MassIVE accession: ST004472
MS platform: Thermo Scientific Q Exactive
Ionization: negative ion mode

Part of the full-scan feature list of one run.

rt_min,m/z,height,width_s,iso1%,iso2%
2.99,228.044,1.7e5,5,-,-
2.99,369.228,1.7e5,5,-,-
2.99,300.025,1.7e5,5,-,-
2.99,342.133,1.5e5,3,-,-
2.99,305.175,1.5e5,4,-,-
2.99,337.215,1.5e5,2,-,-
2.99,231.123,1.4e5,4,-,-
2.99,391.197,1.4e5,7,-,-
2.99,127.040,1.3e5,18,-,-
2.99,201.077,1.3e5,8,-,-
2.99,680.413,1.2e5,4,-,-
3.00,101.061,5.1e5,71,-,-
3.00,216.051,3.6e5,11,-,-
3.00,257.176,3.3e5,4,-,-
3.00,400.180,1.7e5,5,-,-
3.00,159.066,1.3e5,9,-,-
3.00,295.155,1.3e5,13,-,-
3.00,283.050,1.1e5,6,-,-
3.00,429.011,1.1e5,3,-,-
3.00,277.144,1.1e5,15,-,-
3.00,98.025,3.3e5,40,-,-
3.00,171.056,2.2e5,6,-,-
3.00,200.050,1.7e5,7,-,-
3.00,345.164,1.3e5,8,-,-
3.00,409.187,1.2e5,5,-,-
3.00,271.191,1.2e5,5,-,-
3.00,311.150,1.2e5,6,-,-
3.01,317.160,9.3e5,5,17,-
3.01,319.176,7.4e5,5,18,-
3.01,628.362,4.4e5,5,31,-
3.01,620.335,4.2e5,4,28,-
3.01,663.291,4.1e5,4,-,-
3.01,331.176,3.9e5,5,-,-
3.01,571.288,3.9e5,4,-,-
3.01,173.043,3.8e5,5,-,-
3.01,634.317,3.4e5,5,42,-
3.01,178.051,3.2e5,4,-,-
3.01,158.082,3.1e5,5,-,-
3.01,384.185,3.1e5,5,-,-
3.01,568.362,3.0e5,4,32,-
3.01,496.268,2.5e5,4,-,-
3.01,315.145,2.5e5,4,-,-
3.01,597.305,2.4e5,4,-,-
3.01,569.271,2.4e5,5,-,-
3.01,245.093,2.4e5,4,-,-
3.01,367.213,2.3e5,9,-,-
3.01,451.214,2.3e5,4,37,-
3.01,529.312,2.2e5,4,-,-
3.01,353.137,1.9e5,3,-,-
3.01,454.111,1.8e5,4,-,-
3.01,451.170,1.8e5,5,-,-
3.01,331.644,1.8e5,3,-,-
3.01,355.152,1.7e5,4,-,-
3.01,354.134,1.6e5,5,-,-
3.01,146.028,1.6e5,5,-,-
3.01,514.651,1.4e5,3,-,-
3.01,511.703,1.4e5,4,-,-
3.01,315.181,1.3e5,5,-,-
3.01,333.156,1.3e5,5,-,-
3.01,367.152,1.2e5,4,-,-
3.01,184.098,1.2e5,5,-,-
3.01,816.531,1.2e5,6,-,-
3.01,241.030,1.1e5,5,-,-
3.01,403.189,1.1e5,5,-,-
3.01,643.288,7.3e5,4,35,-
3.01,427.169,6.7e5,4,28,34
3.01,231.077,6.1e5,5,15,-
3.01,172.098,6.0e5,4,-,-
3.01,544.268,5.1e5,5,32,-
3.01,524.657,4.5e5,4,41,-
3.01,174.056,4.4e5,4,-,-
3.01,504.310,2.8e5,5,-,-
3.01,181.077,2.7e5,5,-,-
3.01,608.300,2.6e5,5,39,-
3.01,377.218,2.1e5,4,-,-
3.01,440.162,1.9e5,4,-,-
3.01,485.092,1.8e5,4,-,-
3.01,606.285,1.8e5,4,-,-
3.01,291.145,1.6e5,6,-,-
3.01,540.330,1.5e5,5,-,-
3.01,321.155,1.5e5,6,-,-
3.01,481.235,1.4e5,5,-,-
3.01,341.137,1.4e5,4,-,-
3.01,508.249,1.3e5,4,-,-
3.01,245.139,1.2e5,5,-,-
3.01,301.121,1.2e5,5,-,-
3.01,652.383,1.1e5,5,-,-
3.01,385.223,1.1e5,4,-,-
3.01,489.238,1.1e5,3,-,-
3.01,435.251,1.1e5,5,-,-
3.02,508.340,3.6e5,5,33,-
3.02,190.051,3.1e5,5,-,-
3.02,363.202,1.5e5,4,-,-
3.02,513.664,1.4e5,4,-,-
3.02,267.054,1.4e5,5,-,-
3.02,522.251,1.4e5,4,-,-
3.02,552.329,1.4e5,5,-,-
3.02,685.275,1.2e5,3,-,-
3.02,709.276,1.2e5,4,-,-
3.02,162.023,1.1e5,8,-,-
3.02,462.286,6.4e5,5,30,-
3.02,524.298,5.9e5,5,27,76
3.02,604.319,5.1e5,5,43,38
3.02,478.294,4.8e5,5,28,-
3.02,525.664,3.4e5,5,52,-
3.02,645.304,2.9e5,4,-,-
3.02,433.235,2.6e5,6,-,-
3.02,260.044,2.5e5,4,-,-
3.02,426.196,2.4e5,4,-,-
3.02,697.356,2.1e5,4,-,-
3.02,338.012,2.0e5,5,-,-
3.02,457.236,1.9e5,5,-,-
3.02,656.370,1.9e5,4,-,-
3.02,514.672,1.9e5,5,-,-
3.02,299.186,1.8e5,8,-,-
3.02,501.664,1.6e5,5,-,-
3.02,409.236,1.6e5,5,-,-
3.02,468.218,1.4e5,3,-,-
3.02,664.294,1.4e5,4,-,-
3.02,309.043,1.4e5,3,-,-
3.02,436.245,1.3e5,4,-,-
3.02,242.103,1.3e5,7,-,-
3.02,552.308,1.2e5,4,-,-
3.02,347.171,1.1e5,4,-,-
3.03,568.267,7.0e5,5,-,-
3.03,307.112,6.0e5,5,21,-
3.03,528.308,5.2e5,5,-,-
3.03,544.317,4.1e5,4,27,36
3.03,167.061,3.5e5,5,-,-
3.03,294.032,3.4e5,5,-,-
3.03,180.078,3.1e5,7,-,-
3.03,537.664,2.5e5,4,47,-
3.03,584.355,2.1e5,4,-,-
3.03,428.211,1.8e5,4,-,-
3.03,474.147,1.8e5,3,-,-
3.03,277.129,1.6e5,7,-,-
3.03,581.320,1.5e5,5,-,-
3.03,125.946,1.5e5,26,-,-
3.03,517.292,1.5e5,2,-,-
3.03,375.202,1.3e5,5,-,-
3.03,311.180,1.2e5,4,-,-
3.03,648.295,1.2e5,5,-,-
3.03,134.865,1.2e5,4,-,-
3.03,341.012,1.1e5,5,-,-
3.03,506.324,1.1e5,4,-,-
3.03,578.744,1.1e5,2,-,-
3.03,117.056,1.1e5,8,-,-
3.03,243.160,1.1e5,4,-,-
3.04,335.171,4.8e5,6,19,-
3.04,261.055,4.5e5,7,-,-
3.04,285.126,4.3e5,5,-,-
3.04,241.073,2.9e5,8,-,-
3.04,166.018,2.5e5,7,-,-
3.04,528.284,1.7e5,3,-,-
3.04,319.027,1.5e5,4,-,-
3.04,361.187,1.5e5,5,-,-
3.04,488.091,1.3e5,4,-,-
3.04,588.331,1.1e5,6,-,-
3.04,399.202,1.1e5,3,-,-
3.04,159.056,9.2e5,6,11,-
3.04,498.263,6.2e5,6,31,-
3.04,515.102,6.0e5,6,20,-
3.04,303.146,4.5e5,7,-,-
3.04,518.101,3.8e5,8,-,-
3.04,576.286,2.9e5,5,-,-
3.04,273.066,2.4e5,6,-,-
3.04,98.967,2.3e5,32,-,-
3.04,636.331,1.7e5,5,-,-
3.04,123.949,1.7e5,18,-,-
3.04,272.034,1.4e5,9,-,-
3.04,502.274,1.3e5,6,-,-
3.04,684.402,1.3e5,5,-,-
3.04,610.316,1.2e5,4,-,-
3.04,462.989,1.2e5,6,-,-
3.04,409.986,1.0e5,5,-,-
3.05,303.979,2.2e5,7,-,-
3.05,132.868,2.1e5,5,-,-
3.05,131.035,1.6e5,9,-,-
3.05,259.039,1.5e5,8,-,-
3.05,356.982,1.5e5,6,-,-
3.05,286.050,1.4e5,6,-,-
3.05,227.067,1.2e5,6,-,-
3.05,87.972,4.6e5,17,-,-
3.05,143.071,1.4e5,37,-,-
3.05,299.985,1.4e5,7,-,-
3.06,225.071,1.8e5,7,-,-
3.06,103.040,1.4e5,31,-,-
3.06,73.029,8.5e5,48,-,-
3.06,173.004,4.0e5,32,-,-
3.06,99.009,2.8e5,5,-,-
3.06,301.982,2.6e5,7,-,-
3.06,250.976,1.6e5,7,-,-
3.06,398.104,1.6e5,8,-,-
3.06,329.482,1.2e5,5,-,-
3.06,319.140,1.2e5,9,-,-
3.07,89.969,2.8e5,26,-,-
3.07,246.982,1.5e5,17,-,-
3.07,341.032,1.1e5,14,-,-
3.07,248.979,2.2e5,14,-,-
3.08,96.970,5.6e5,30,-,-
3.08,75.008,5.5e5,41,-,-
3.08,202.035,2.2e5,14,-,-
3.08,220.971,1.4e5,16,-,-
3.08,130.957,1.1e5,45,-,-
3.09,371.104,1.1e5,13,-,-
3.09,177.040,1.3e5,14,-,-
3.09,105.989,1.2e5,16,-,-
3.10,305.056,2.1e5,15,-,-
3.10,293.028,1.1e5,10,-,-
3.11,116.071,2.6e5,38,-,-
3.11,256.039,2.1e5,26,-,-
3.13,197.808,6.8e5,2,-,-
3.13,195.811,5.4e5,2,-,-
3.13,164.836,4.1e5,2,-,-
3.13,199.805,3.3e5,5,-,-
3.13,153.868,1.1e5,10,-,-
3.14,172.958,1.2e5,24,-,-
3.14,250.981,7.4e5,13,-,-
3.14,210.931,4.8e5,22,-,-
3.14,252.978,2.9e5,13,-,-
3.14,116.972,1.5e5,34,-,-
3.15,130.087,5.2e5,40,-,-
3.15,209.934,1.2e5,12,-,-
3.16,276.978,2.4e5,38,-,-
3.17,286.912,1.4e5,18,-,-
3.17,196.994,1.3e5,15,-,-
3.20,96.922,2.0e5,39,-,-
3.20,198.954,1.3e5,38,-,-
3.22,175.001,1.4e5,48,-,-
3.30,513.271,1.1e5,9,-,-
3.46,95.025,4.1e5,41,-,-
3.47,218.103,3.2e5,37,-,-
3.47,330.919,1.9e5,35,-,-
3.51,173.004,3.1e5,2,-,-
3.74,286.622,1.2e5,21,-,-
3.75,292.622,1.4e5,20,-,-
3.78,280.116,1.7e5,24,-,-
3.79,248.080,1.5e5,20,34,-
3.80,279.614,5.3e5,24,-,-
3.82,280.622,1.7e5,21,-,-
3.92,130.066,1.3e5,36,-,-
3.99,83.025,2.2e5,36,-,-
4.00,186.103,4.9e5,137,-,-
4.02,331.149,1.1e5,13,-,-
4.03,295.609,1.2e5,27,34,-
4.04,329.152,3.4e5,14,19,-
4.04,161.009,2.6e5,33,-,-
4.05,242.122,2.3e5,11,15,-
4.05,236.105,1.3e5,13,16,-
4.06,189.004,5.9e5,24,-,-
4.06,117.019,4.2e5,34,-,-
4.06,244.137,1.9e5,9,13,-
4.13,155.108,2.2e5,11,-,-
4.15,223.997,2.3e5,16,9,-
4.16,101.024,6.5e5,18,-,-
4.16,172.040,3.3e5,14,-,-
4.18,190.014,1.9e5,18,-,-
4.18,179.035,1.7e5,12,-,-
4.21,333.091,1.5e5,8,18,-
4.22,555.272,5.0e5,8,29,6
4.22,177.040,1.7e5,14,-,-
4.24,202.090,3.8e5,9,12,5
4.25,183.066,2.3e5,21,-,-
4.25,507.272,1.8e5,7,31,-
4.25,381.192,1.6e5,9,21,-
4.28,265.075,4.3e5,7,9,4
4.28,129.092,4.0e5,11,8,-
4.28,267.090,2.9e5,8,-,-
4.28,255.052,2.4e5,4,15,-
4.29,215.015,1.3e5,8,-,-
4.30,115.076,7.4e5,15,7,-
4.30,512.268,4.4e5,15,30,-
4.31,147.066,1.3e5,30,-,-
4.32,95.025,9.4e5,6,5,2
4.32,261.034,1.3e5,4,-,-
4.32,426.185,1.3e5,4,22,35
4.32,216.981,1.2e5,20,-,-
4.32,140.035,1.1e5,35,-,-
4.33,816.531,1.5e5,6,-,-
4.33,192.066,1.4e5,18,-,-
4.35,118.001,2.5e5,219,-,-
4.36,171.004,1.9e5,190,-,-
4.37,116.004,3.7e5,220,-,-
4.37,71.013,4.7e5,43,-,-
4.37,169.007,1.9e5,196,-,-
4.39,222.010,2.3e5,153,-,-
4.40,224.007,3.1e5,156,-,-
4.41,208.934,2.2e5,56,-,-
4.43,121.040,2.1e5,19,-,-
4.46,226.004,1.5e5,119,-,-
4.63,219.175,1.2e5,184,-,-
5.27,330.919,1.1e5,171,-,-
5.28,148.040,3.0e5,141,-,-
5.57,119.976,1.3e5,139,-,-
6.25,153.981,1.7e5,55,-,-
6.60,151.059,1.7e5,80,-,-
6.61,166.051,4.9e5,90,-,-
6.61,122.061,1.9e5,86,-,-
6.65,169.070,4.9e5,92,-,-
6.70,138.056,3.0e5,91,-,-
6.75,206.040,4.7e5,83,-,-
6.99,330.156,2.1e5,13,-,-
7.00,838.503,1.1e5,4,-,-
7.01,294.179,7.0e5,13,10,-
7.01,331.149,3.7e5,13,19,-
7.02,221.154,2.1e5,12,18,-
7.03,515.326,1.5e5,22,-,-
7.04,236.105,3.1e5,12,-,-
7.09,481.322,1.4e5,29,-,-
7.17,265.075,1.4e5,8,-,-
7.17,286.604,5.9e5,4,-,-
7.17,592.225,1.8e5,5,-,-
7.17,243.046,1.5e5,6,-,-
7.17,254.623,1.4e5,4,-,-
7.18,83.025,2.6e5,8,-,-
7.18,294.601,2.2e5,4,-,-
7.18,289.616,1.5e5,3,-,-
7.18,327.154,1.2e5,4,-,-
7.18,328.161,4.9e5,4,35,-
7.18,117.019,4.1e5,4,-,-
7.18,336.159,3.6e5,4,45,-
7.18,348.177,3.6e5,3,47,-
7.18,122.976,3.5e5,9,-,-
7.18,528.308,3.2e5,4,35,-
7.18,208.986,2.8e5,19,-,-
7.18,329.170,2.3e5,3,41,-
7.18,327.959,1.4e5,3,-,-
7.18,296.607,1.3e5,4,-,-
7.18,381.058,1.1e5,2,-,-
7.18,263.130,1.1e5,4,-,-
7.18,210.983,1.1e5,9,-,-
7.19,602.345,8.8e5,3,35,-
7.19,582.377,6.2e5,3,32,-
7.19,476.278,5.6e5,4,27,-
7.19,341.169,3.6e5,3,37,-
7.19,467.155,2.7e5,3,-,-
7.19,241.030,2.4e5,8,-,-
7.19,626.346,1.7e5,3,47,-
7.19,645.304,1.7e5,3,-,-
7.19,488.247,1.5e5,3,-,-
7.19,498.262,1.4e5,5,-,-
7.19,356.175,1.3e5,4,48,-
7.19,333.192,1.2e5,3,-,-
7.19,503.132,1.2e5,3,-,-
7.19,171.056,1.2e5,4,-,-
7.19,377.218,1.2e5,3,-,-
7.19,363.166,1.2e5,3,-,-
7.19,697.356,1.1e5,3,-,-
7.19,446.200,1.1e5,3,-,-
7.20,643.288,4.7e5,3,38,-
7.20,317.160,3.7e5,4,-,-
7.20,604.317,3.0e5,3,36,44
7.20,343.149,2.7e5,3,33,-
7.20,287.105,2.1e5,4,-,-
7.20,335.152,1.9e5,4,-,-
7.20,161.009,1.7e5,4,-,-
7.20,513.912,1.6e5,3,-,-
7.20,490.264,1.3e5,3,-,-
7.20,327.181,1.3e5,3,-,-
7.20,226.012,1.2e5,14,-,-
7.20,412.216,1.2e5,3,-,-
7.20,144.045,1.2e5,5,-,-
7.20,457.236,1.2e5,4,-,-
7.20,329.086,1.1e5,3,-,-
7.20,296.617,9.1e5,7,33,-
7.20,221.034,5.9e5,53,-,-
7.20,410.200,4.4e5,4,23,-
7.20,478.294,3.1e5,3,26,-
7.20,576.286,2.5e5,3,47,-
7.20,189.004,2.4e5,4,-,-
7.20,504.309,2.0e5,3,-,-
7.20,460.216,1.5e5,4,-,-
7.20,580.360,1.4e5,3,-,-
7.20,528.285,1.4e5,4,-,-
7.20,462.232,1.1e5,3,-,-
7.21,595.288,4.9e5,4,-,-
7.21,524.298,3.4e5,4,35,59
7.21,544.317,3.3e5,4,32,36
7.21,568.267,3.2e5,4,31,-
7.21,142.998,3.1e5,15,-,-
7.21,508.340,2.8e5,3,21,-
7.21,305.160,2.8e5,5,-,-
7.21,544.267,2.6e5,4,26,-
7.21,319.176,2.1e5,8,-,-
7.21,339.145,1.8e5,3,-,-
7.21,331.176,1.5e5,6,-,-
7.21,314.081,1.3e5,5,-,-
7.21,398.104,1.1e5,5,-,-
7.21,192.066,5.4e5,10,-,-
7.21,226.996,3.6e5,23,-,-
7.21,260.104,2.1e5,6,-,-
7.21,433.235,1.8e5,4,-,-
7.21,496.268,1.4e5,4,-,-
7.21,134.894,1.4e5,8,-,-
7.22,208.934,1.8e5,15,-,-
7.22,597.305,1.3e5,4,-,-
7.22,228.993,1.3e5,18,-,-
7.22,206.082,1.2e5,6,-,-
7.22,224.165,1.2e5,12,-,-
7.22,567.995,1.1e5,4,-,-
